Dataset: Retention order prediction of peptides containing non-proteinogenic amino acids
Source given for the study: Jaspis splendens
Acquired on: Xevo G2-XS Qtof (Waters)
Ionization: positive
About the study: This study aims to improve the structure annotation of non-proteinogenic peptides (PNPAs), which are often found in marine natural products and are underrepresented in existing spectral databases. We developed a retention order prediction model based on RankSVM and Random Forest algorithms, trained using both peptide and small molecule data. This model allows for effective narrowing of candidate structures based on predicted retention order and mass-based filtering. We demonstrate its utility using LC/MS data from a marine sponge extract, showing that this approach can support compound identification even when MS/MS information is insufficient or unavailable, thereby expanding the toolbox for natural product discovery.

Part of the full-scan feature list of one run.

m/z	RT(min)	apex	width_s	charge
118.947	14.43	4.9e2	1	-
191.973	14.43	3.0e2	0	-
130.968	14.43	2.8e2	1	-
97.974	14.44	3.1e2	0	-
146.935	14.44	3.8e2	1	-
135.949	14.44	5.8e2	1	-
128.949	14.45	3.6e2	1	-
221.085	14.45	4.0e2	1	1
130.965	14.45	2.8e2	2	-
145.954	14.45	3.1e2	0	-
118.943	14.45	6.3e2	2	-
96.966	14.46	3.0e2	1	-
113.964	14.47	4.5e2	1	-
221.081	14.47	3.9e2	2	-
128.951	14.47	3.8e2	3	-
191.975	14.47	2.7e2	1	-
130.968	14.48	3.5e2	1	-
131.952	14.48	2.7e2	2	-
130.962	14.49	3.1e2	2	-
89.942	14.49	2.7e2	1	-
97.973	14.49	3.2e2	1	-
135.943	14.49	5.2e2	2	-
118.946	14.50	5.0e2	1	-
135.951	14.50	3.6e2	1	-
143.960	14.51	3.2e2	2	-
128.949	14.51	4.7e2	2	-
163.978	14.51	2.9e2	1	-
163.935	14.51	4.8e2	1	-
128.952	14.51	3.7e2	4	-
135.954	14.51	2.9e2	1	-
131.949	14.52	3.2e2	2	-
221.084	14.52	5.9e2	10	-
130.964	14.52	3.6e2	1	-
100.935	14.52	2.9e2	0	-
89.939	14.52	2.8e2	3	-
139.963	14.53	3.2e2	1	-
143.956	14.53	2.6e2	1	-
186.973	14.53	3.0e2	1	-
163.941	14.54	6.5e2	4	-
221.079	14.56	4.0e2	3	-
100.932	14.56	3.4e2	5	-
118.935	14.56	2.9e2	2	-
155.986	14.57	4.1e2	5	-
97.966	14.57	6.0e2	3	-
117.944	14.57	2.6e2	2	-
135.947	14.58	5.0e2	1	-
143.957	14.58	4.8e2	2	-
159.966	14.58	3.1e2	3	-
99.968	14.59	3.6e2	1	-
130.966	14.59	3.3e2	3	-
128.953	14.59	4.0e2	1	-
146.935	14.59	3.6e2	2	-
96.962	14.59	6.1e2	1	-
182.960	14.59	3.2e2	1	-
163.943	14.60	5.0e2	1	-
241.883	14.60	2.9e2	1	-
100.934	14.61	4.1e2	0	-
163.975	14.61	3.3e2	1	-
146.940	14.62	3.3e2	1	-
128.949	14.62	4.6e2	2	-
158.970	14.62	3.8e2	1	-
135.944	14.63	5.7e2	3	-
118.945	14.63	6.4e2	1	-
135.947	14.64	6.1e2	1	-
241.884	14.64	2.7e2	2	1
142.960	14.64	3.1e2	1	-
143.957	14.64	4.7e2	1	-
146.936	14.64	4.6e2	1	-
130.967	14.65	3.9e2	2	-
139.963	14.65	3.3e2	2	-
97.976	14.66	3.2e2	1	-
99.970	14.67	2.9e2	1	-
132.958	14.67	3.1e2	1	-
221.082	14.67	4.4e2	1	-
142.958	14.67	2.7e2	2	-
113.962	14.68	4.0e2	2	-
163.940	14.68	5.5e2	7	-
130.965	14.68	2.9e2	1	-
113.967	14.69	3.0e2	1	-
128.947	14.69	3.5e2	2	-
132.964	14.69	2.8e2	1	-
100.934	14.69	3.0e2	2	-
143.962	14.69	6.1e2	1	-
97.977	14.69	3.0e2	1	-
191.972	14.70	2.7e2	1	-
113.963	14.71	3.6e2	1	-
146.936	14.71	3.0e2	1	-
163.945	14.71	4.0e2	1	-
163.977	14.71	3.4e2	2	-
142.961	14.71	2.9e2	1	-
96.960	14.72	5.4e2	4	-
186.951	14.72	5.6e2	1	-
89.941	14.72	2.6e2	2	-
96.963	14.72	4.2e2	1	-
132.957	14.72	3.1e2	1	-
163.981	14.72	2.6e2	1	-
128.950	14.73	4.1e2	2	-
116.109	14.73	3.4e2	0	-
96.967	14.74	2.9e2	1	-
155.987	14.74	4.1e2	3	-
113.967	14.74	3.0e2	1	-
118.951	14.74	3.0e2	0	-
131.948	14.75	2.9e2	1	-
146.936	14.75	2.7e2	1	-
221.085	14.75	6.3e2	4	-
143.936	14.75	3.1e2	1	-
142.959	14.75	2.7e2	1	-
89.939	14.75	2.6e2	1	-
191.970	14.76	3.2e2	3	-
96.960	14.76	5.8e2	2	-
131.951	14.77	3.4e2	1	-
182.964	14.77	2.7e2	1	-
143.957	14.78	3.4e2	3	-
113.963	14.78	3.0e2	4	-
155.984	14.78	3.2e2	2	-
146.940	14.79	2.7e2	1	-
191.971	14.79	3.1e2	1	-
241.884	14.79	2.8e2	1	-
131.947	14.79	3.1e2	1	-
143.960	14.80	3.7e2	1	-
130.966	14.80	3.1e2	2	-
186.950	14.80	4.9e2	1	-
118.939	14.80	5.0e2	2	-
100.932	14.80	3.8e2	2	-
118.950	14.81	2.8e2	0	-
191.973	14.81	4.0e2	1	-
143.954	14.81	2.7e2	1	-
130.965	14.82	3.1e2	3	-
132.956	14.82	3.1e2	2	-
99.975	14.82	2.9e2	1	-
182.959	14.82	3.5e2	1	-
89.941	14.83	3.0e2	1	-
163.937	14.83	5.2e2	2	-
143.963	14.83	4.8e2	1	-
96.963	14.83	5.9e2	2	-
241.884	14.84	3.4e2	1	-
146.932	14.84	2.8e2	1	1
149.957	14.84	3.0e2	1	-
96.961	14.85	5.6e2	2	-
142.963	14.85	2.7e2	1	-
221.086	14.85	6.3e2	2	-
191.971	14.85	3.7e2	1	-
118.939	14.86	4.3e2	1	-
96.957	14.86	2.9e2	1	-
163.940	14.86	4.7e2	1	-
241.887	14.86	3.3e2	1	-
155.985	14.86	4.3e2	3	-
135.947	14.87	5.0e2	1	-
146.938	14.87	2.7e2	1	-
143.958	14.88	4.3e2	5	-
149.962	14.88	2.7e2	2	-
130.967	14.88	2.8e2	1	-
142.960	14.88	3.0e2	1	-
96.961	14.88	5.6e2	2	-
155.988	14.89	4.9e2	1	-
89.939	14.89	3.6e2	1	-
116.105	14.89	3.1e2	1	-
131.950	14.90	4.1e2	1	-
100.933	14.90	4.0e2	0	-
97.975	14.90	3.0e2	2	-
89.943	14.90	2.8e2	0	-
128.954	14.90	2.8e2	1	-
163.938	14.90	5.1e2	1	-
128.950	14.91	4.5e2	2	-
130.964	14.92	3.0e2	1	-
221.090	14.92	5.3e2	1	-
131.949	14.92	3.0e2	1	-
186.952	14.92	6.0e2	1	-
141.968	14.93	5.2e2	1	-
155.989	14.93	4.1e2	0	-
118.939	14.93	4.0e2	1	-
130.967	14.93	2.9e2	2	-
155.002	14.93	2.7e2	1	-
191.968	14.93	2.8e2	4	-
128.953	14.94	3.3e2	1	-
158.972	14.95	3.4e2	2	-
163.936	14.95	3.1e2	1	-
96.968	14.95	3.0e2	1	-
97.973	14.95	2.9e2	1	-
116.108	14.95	3.5e2	0	-
100.931	14.95	3.6e2	2	-
142.965	14.95	2.9e2	2	-
159.967	14.95	2.7e2	1	-
155.988	14.96	3.8e2	1	-
163.947	14.96	3.2e2	1	-
128.950	14.96	3.8e2	2	-
132.960	14.96	3.4e2	1	-
116.110	14.96	2.9e2	1	-
74.953	14.97	3.1e2	1	-
146.935	14.97	2.8e2	2	-
